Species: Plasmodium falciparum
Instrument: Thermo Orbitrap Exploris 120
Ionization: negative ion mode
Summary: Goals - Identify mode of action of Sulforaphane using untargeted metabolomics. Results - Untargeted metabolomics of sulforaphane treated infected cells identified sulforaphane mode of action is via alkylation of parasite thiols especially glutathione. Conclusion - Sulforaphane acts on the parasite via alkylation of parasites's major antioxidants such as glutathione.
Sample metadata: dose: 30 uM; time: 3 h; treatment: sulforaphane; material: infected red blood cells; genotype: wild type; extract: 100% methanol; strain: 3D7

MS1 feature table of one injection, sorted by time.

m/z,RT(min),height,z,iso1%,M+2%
114.936,0.13,3.6e5,-,-,-
282.793,0.13,7.5e4,-,-,-
106.944,0.20,2.8e5,-,-,-
114.936,0.27,2.9e5,-,-,-
106.944,0.30,2.2e5,-,-,-
114.936,0.39,2.6e5,-,-,-
106.944,0.48,2.1e5,-,-,-
132.868,0.48,1.6e5,-,-,-
114.936,0.70,2.4e5,-,-,-
169.834,0.85,6.6e4,-,-,-
114.936,0.88,2.9e5,-,-,-
114.936,0.99,2.5e5,-,-,-
165.041,1.19,2.3e5,-,-,-
114.936,1.22,2.7e5,-,-,-
165.041,1.26,2.3e5,-,-,-
114.936,1.34,2.2e5,-,-,-
114.936,1.43,2.2e5,-,-,-
94.981,1.54,5.2e5,-,-,-
114.936,1.55,2.4e5,-,-,-
93.020,1.62,7.3e4,-,-,-
94.981,1.68,5.7e5,-,-,-
114.936,1.71,2.2e5,-,-,-
76.970,1.72,6.9e4,-,-,-
114.936,1.84,2.2e5,-,-,-
198.954,1.86,1.0e5,-,-,-
94.981,2.01,7.1e5,-,-,-
194.906,2.03,9.0e4,-,-,-
114.936,2.10,2.2e5,-,-,-
165.041,2.13,2.1e5,-,-,-
276.932,2.15,6.6e4,-,-,-
745.542,2.21,2.3e5,-,-,-
85.949,2.23,3.6e5,-,-,-
83.058,2.23,3.3e5,-,-,-
663.426,2.23,1.9e5,1,31,-
691.457,2.23,8.0e4,-,-,-
677.443,2.24,1.5e5,1,34,-
85.501,2.26,2.6e5,-,-,-
125.900,2.27,1.2e5,-,-,-
389.270,2.27,1.1e5,-,-,-
332.174,2.29,7.2e4,-,-,-
910.554,2.30,2.3e5,-,-,-
783.521,2.30,2.1e5,-,-,-
781.504,2.30,1.9e5,-,-,-
847.444,2.30,1.3e5,1,53,-
459.791,2.30,1.3e5,-,-,-
307.166,2.30,1.2e5,-,-,-
755.487,2.30,9.5e4,-,-,-
766.475,2.30,8.9e4,-,-,-
446.281,2.30,7.3e4,-,-,-
461.249,2.30,7.3e4,-,-,-
830.498,2.30,7.1e4,-,-,-
85.725,2.32,6.5e5,-,-,-
819.519,2.32,3.7e5,1,53,-
85.501,2.32,3.7e5,-,-,-
757.503,2.32,3.3e5,-,-,-
88.392,2.32,2.4e5,-,-,-
881.519,2.32,2.0e5,-,-,-
460.297,2.32,1.9e5,-,-,-
563.505,2.32,1.8e5,-,-,-
82.611,2.32,1.3e5,-,-,-
666.060,2.32,1.2e5,1,45,-
328.155,2.32,1.1e5,-,-,-
88.616,2.32,1.1e5,-,-,-
459.289,2.32,1.1e5,-,-,-
88.503,2.32,9.8e4,-,-,-
86.172,2.32,8.9e4,-,-,-
871.443,2.32,8.2e4,-,-,-
88.168,2.32,8.0e4,-,-,-
514.334,2.33,6.9e5,-,-,-
83.170,2.33,6.6e5,-,-,-
777.556,2.33,6.1e5,1,21,-
86.061,2.33,4.8e5,-,-,-
791.488,2.33,3.5e5,1,58,-
85.837,2.33,2.8e5,-,-,-
82.946,2.33,2.2e5,-,-,-
917.641,2.33,1.9e5,1,42,-
455.280,2.33,1.9e5,-,-,-
293.196,2.33,1.6e5,-,-,-
85.613,2.33,1.3e5,-,-,-
785.535,2.33,1.3e5,-,-,-
741.472,2.33,1.3e5,-,-,-
367.224,2.33,1.2e5,-,-,-
717.470,2.33,1.1e5,-,-,-
475.264,2.33,1.1e5,-,-,-
82.834,2.35,5.8e5,-,-,-
832.513,2.35,3.1e5,-,-,-
86.173,2.35,2.4e5,-,-,-
727.529,2.35,1.7e5,-,-,-
817.503,2.35,1.6e5,-,-,-
847.535,2.35,1.5e5,-,-,-
417.769,2.35,1.5e5,-,-,-
765.472,2.35,1.5e5,-,-,-
725.513,2.35,1.4e5,-,-,-
481.332,2.35,1.4e5,-,-,-
474.257,2.35,1.4e5,-,-,-
367.358,2.35,1.3e5,-,-,-
493.336,2.35,1.1e5,-,-,-
85.277,2.35,1.1e5,-,-,-
495.323,2.35,1.1e5,-,-,-
83.281,2.35,1.1e5,-,-,-
